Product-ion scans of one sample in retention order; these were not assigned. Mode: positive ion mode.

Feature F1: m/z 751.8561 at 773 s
271.181 24
536.258 20
553.323 23
554.259 89
555.284 52
571.237 38
628.390 26
716.381 27
733.514 200
734.359 999
735.299 465
736.290 43
749.474 29

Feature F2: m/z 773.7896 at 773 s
272.138 878
273.124 125
323.081 154
378.122 84
379.112 79
503.151 999
504.229 281
506.232 249
507.171 120
508.274 91
524.178 261
525.203 107
549.295 89
550.240 88
575.180 269
593.255 527
594.158 142
619.133 63
655.369 73
705.243 103
706.231 84
729.374 291
730.265 201
753.296 103
754.309 95
755.329 243
756.364 249
771.331 66

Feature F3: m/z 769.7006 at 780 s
397.166 56
398.200 60
487.325 105
489.288 107
513.348 173
515.304 105
534.332 53
551.328 84
552.258 68
569.302 161
585.260 79
587.336 70
597.300 54
597.504 58
598.496 57
609.259 53
731.422 57
732.397 65
733.359 342
734.298 128
749.369 740
750.379 547
751.363 999
752.336 344
753.397 67
763.483 238
764.459 128
767.485 107

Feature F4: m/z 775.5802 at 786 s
274.158 892
275.203 110
323.081 108
399.159 78
461.295 112
480.215 76
487.200 129
488.151 59
505.185 999
506.194 471
507.244 167
508.296 56
524.217 321
525.252 80
549.300 87
575.223 230
576.245 83
593.250 340
594.236 103
707.330 216
708.353 90
731.392 292
732.421 280
733.340 66
747.401 63
757.356 267
758.389 123
773.307 87

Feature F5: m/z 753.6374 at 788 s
554.246 86
630.345 22
667.355 26
735.429 234
736.362 999
737.325 430

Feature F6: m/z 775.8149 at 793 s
274.180 578
323.119 80
461.233 101
480.193 53
487.167 77
503.209 96
505.208 592
506.153 279
507.180 119
524.214 290
525.254 60
575.310 93
576.237 80
593.266 206
594.248 102
611.384 151
612.347 59
707.336 103
708.335 56
731.489 125
732.348 120
733.393 54
755.389 140
756.389 95
757.354 256
758.456 110
773.361 999
774.286 186

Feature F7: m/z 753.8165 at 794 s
250.156 51
271.267 35
380.232 117
381.215 43
465.233 23
486.254 109
487.258 36
554.240 95
555.258 31
571.273 38
718.362 144
719.400 72
733.456 20
734.408 54
735.393 622
736.357 999
737.312 412

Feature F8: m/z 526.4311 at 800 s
256.257 48
270.284 947
271.155 109
271.338 143
283.296 999
284.266 274
297.306 54
327.163 286
337.172 64
387.134 75
399.120 72
455.303 49
456.086 72
458.198 49
463.213 52
479.287 71
481.300 66
484.167 67
485.149 63
490.264 65
498.393 55
507.241 162
508.250 254
509.315 380
510.379 122
516.061 55
517.113 49
523.818 58

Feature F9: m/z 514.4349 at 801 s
205.009 26
240.264 292
241.292 34
256.174 23
273.223 31
283.212 41
311.302 35
357.188 20
385.210 20
402.263 22
422.471 999
458.224 22
459.996 24
470.232 20
470.947 24
477.453 23
492.914 26
495.284 47
497.093 40
500.191 21

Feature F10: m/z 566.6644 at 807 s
341.283 743
342.282 207
359.235 46
385.727 92
386.221 62
386.733 22
387.231 999
387.736 348
388.215 391
388.724 174
389.212 66
415.210 65
507.215 83
509.212 32

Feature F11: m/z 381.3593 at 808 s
110.132 355
122.991 537
148.146 492
161.082 348
180.055 278
183.173 84
197.084 138
200.147 999
201.114 215
212.116 594
216.179 339
225.114 254
226.116 289
229.209 205
232.991 300
253.088 569
254.182 249
271.054 378
280.052 149
283.083 253
287.923 107
292.179 454
297.115 132
324.111 169
358.136 33
359.729 47
363.270 625

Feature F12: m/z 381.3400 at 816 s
178.178 214
180.960 184
194.085 297
241.054 204
251.905 195
253.061 330
295.209 231
301.240 223
321.249 250
325.138 427
338.652 274
339.176 999
340.199 790
349.148 324
353.210 212
357.011 242
357.741 332
361.054 341
361.772 219
362.270 253
363.025 206
370.116 236
379.373 557

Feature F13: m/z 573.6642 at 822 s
233.072 353
283.056 361
287.181 354
297.150 425
315.095 367
373.202 346
379.379 372
393.098 592
393.324 453
419.506 326
425.320 372
443.340 443
455.415 404
495.258 368
499.452 336
515.186 441
527.341 511
528.355 999
529.225 644
531.345 451
536.239 414
537.222 355
550.792 417
555.269 598
556.267 569
557.089 566
557.389 524
564.487 359

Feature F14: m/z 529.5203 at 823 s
147.161 201
270.225 437
271.283 254
283.171 340
311.232 208
346.214 516
349.104 424
375.303 182
417.233 289
443.334 235
447.191 400
448.195 661
449.223 999
471.408 270
475.429 190
483.193 850
484.170 324
485.206 469
486.302 240
488.138 207
492.304 188
499.224 325
510.095 279
510.340 467
511.318 703
512.299 700
513.388 317
527.380 620

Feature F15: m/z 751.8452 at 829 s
554.305 88
555.263 42
571.264 25
628.332 22
733.419 149
734.363 999
735.336 491
736.243 27
749.505 21

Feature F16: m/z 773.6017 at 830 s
272.125 251
273.172 174
341.092 101
459.122 113
475.205 199
487.242 101
503.237 279
506.197 742
507.261 403
519.164 96
524.250 127
549.347 98
576.137 193
577.351 150
593.173 404
594.335 86
729.402 959
730.413 999
731.428 354
736.329 97
745.371 95
745.871 88
753.305 284
754.387 170
755.360 464
755.968 100
756.373 166
771.499 284

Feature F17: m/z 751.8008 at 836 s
554.252 110
571.281 22
593.202 21
628.308 32
715.332 23
732.339 37
733.406 168
734.359 999
735.334 457
747.475 74
749.445 143

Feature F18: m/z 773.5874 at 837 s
272.154 105
372.137 90
489.221 71
491.352 82
506.187 193
507.161 84
515.332 159
517.327 117
524.251 78
577.434 85
593.229 82
599.455 180
641.314 67
643.318 66
729.430 108
730.348 199
731.234 125
731.443 122
732.286 76
735.462 113
737.308 93
753.361 637
754.316 217
755.457 253
756.534 72
757.392 155
771.489 999
771.891 65

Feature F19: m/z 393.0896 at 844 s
113.130 79
149.031 999
149.983 65
166.999 154
168.011 73
186.116 21
209.068 21
259.727 54
260.229 63
260.845 30
261.165 30
261.832 27
262.222 20
268.029 45
269.136 23
279.000 470
279.861 137
280.185 39
281.162 379
282.109 75
347.178 20
385.116 21

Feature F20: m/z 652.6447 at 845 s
258.007 999
259.048 137
283.224 62
292.140 27
297.085 43
311.300 25
355.207 53
377.240 33
417.336 28
425.241 29
450.228 38
484.253 33
505.398 41
509.253 34
535.429 34
551.267 28
567.241 40
568.245 61
575.433 33
577.400 47
579.325 36
593.216 42
593.402 36
594.267 40
599.492 44
609.237 31
611.329 28
615.307 81

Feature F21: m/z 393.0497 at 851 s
113.130 64
149.006 999
150.084 56
151.084 39
167.004 227
168.073 39
195.107 60
211.157 44
213.168 77
215.137 43
227.093 63
237.116 73
245.205 40
251.042 60
260.098 78
267.099 106
268.132 207
269.107 95
277.138 38
279.081 508
280.102 100
281.104 307
282.180 47
295.213 63
348.148 51
363.265 56
374.168 62
375.290 85

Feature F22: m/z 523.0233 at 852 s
255.159 37
270.308 776
271.313 73
283.125 49
285.160 33
296.295 28
298.351 999
299.294 160
340.225 39
350.218 37
351.102 32
365.192 37
379.222 43
449.222 44
461.171 44
464.137 36
477.187 41
477.384 30
478.343 25
479.107 31
481.955 42
482.122 27
495.928 32
503.238 57
505.173 61
506.137 27
506.415 49
507.337 102

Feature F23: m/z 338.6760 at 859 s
109.100 80
125.112 71
135.092 123
137.180 95
151.113 68
155.133 60
156.122 76
156.897 48
163.117 54
165.071 101
181.226 67
190.872 61
191.163 182
205.194 124
223.271 55
237.085 60
239.001 48
247.185 70
263.219 80
265.147 54
268.181 88
278.274 63
284.227 130
303.252 999
319.164 106
320.250 73
321.227 773
322.251 273

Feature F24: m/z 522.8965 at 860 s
255.135 103
270.309 725
271.283 223
296.269 53
297.191 132
298.356 999
322.176 170
323.038 106
337.004 58
351.172 155
367.183 185
407.284 56
464.175 144
465.288 363
477.265 173
478.336 106
479.247 88
480.103 65
482.155 70
483.203 110
485.390 56
500.886 77
503.107 72
503.392 73
504.477 73
505.401 81
506.194 83
507.361 104

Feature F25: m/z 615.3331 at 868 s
238.975 34
272.881 54
315.178 41
356.959 51
358.043 87
359.027 138
360.026 47
360.370 38
415.227 245
439.340 85
456.117 33
468.292 47
475.288 35
527.346 49
535.277 91
543.239 47
557.348 999
558.386 340
559.519 41
571.279 49
577.286 48
579.407 64
595.391 189
596.374 172
597.377 199
598.398 78
599.187 86
613.339 364

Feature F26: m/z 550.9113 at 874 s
295.261 21
296.217 52
298.350 999
300.329 39
339.138 22
379.164 24
407.204 22
505.305 22
531.287 31
533.243 34
534.358 27
535.382 138
549.258 21

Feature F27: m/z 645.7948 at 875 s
267.055 59
283.107 47
363.022 52
365.255 62
371.162 70
377.246 122
381.874 49
391.142 86
407.866 79
459.266 74
460.260 115
472.356 48
475.344 103
484.212 48
487.293 57
513.312 47
527.340 999
528.325 228
558.335 56
565.337 51
567.309 102
604.959 47
609.277 64
610.423 70
624.584 51
626.300 87
627.265 154
629.311 64

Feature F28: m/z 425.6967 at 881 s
158.182 168
195.116 117
201.022 129
216.209 213
225.022 178
235.022 134
245.303 141
253.101 209
284.355 162
297.271 184
301.089 162
303.053 156
307.227 123
335.053 142
339.130 223
340.147 119
355.147 132
361.304 154
362.087 137
379.308 117
383.165 159
390.229 320
397.897 248
402.889 159
403.866 134
407.225 999
408.297 195
409.243 513

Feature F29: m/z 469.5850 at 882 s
140.147 225
214.267 287
223.105 236
283.077 559
300.206 397
307.182 291
311.272 324
339.115 518
341.201 770
351.116 245
365.116 268
368.299 462
369.229 434
371.241 372
378.657 361
400.741 248
406.197 274
410.421 314
413.234 999
414.401 233
420.281 556
425.296 325
427.152 691
427.710 278
441.245 422
449.954 221
451.233 446
452.305 491

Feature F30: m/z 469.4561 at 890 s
175.024 89
283.103 337
300.188 234
300.784 91
321.159 87
323.112 100
327.239 113
327.718 122
328.175 102
329.162 93
337.241 179
339.144 504
340.228 143
341.141 105
355.153 93
392.186 199
399.214 149
413.141 113
420.207 213
420.852 111
421.259 116
427.221 105
434.250 188
434.740 110
451.240 727
452.240 133
453.312 159
467.330 999

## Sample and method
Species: Fungi
MS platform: amaZon X
Preparation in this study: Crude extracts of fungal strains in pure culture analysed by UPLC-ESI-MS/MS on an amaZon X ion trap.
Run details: setting: root endosphere isolate; material: crude extract of pure fungal culture; method: UPLC-ESI-MS/MS, amaZon X
Data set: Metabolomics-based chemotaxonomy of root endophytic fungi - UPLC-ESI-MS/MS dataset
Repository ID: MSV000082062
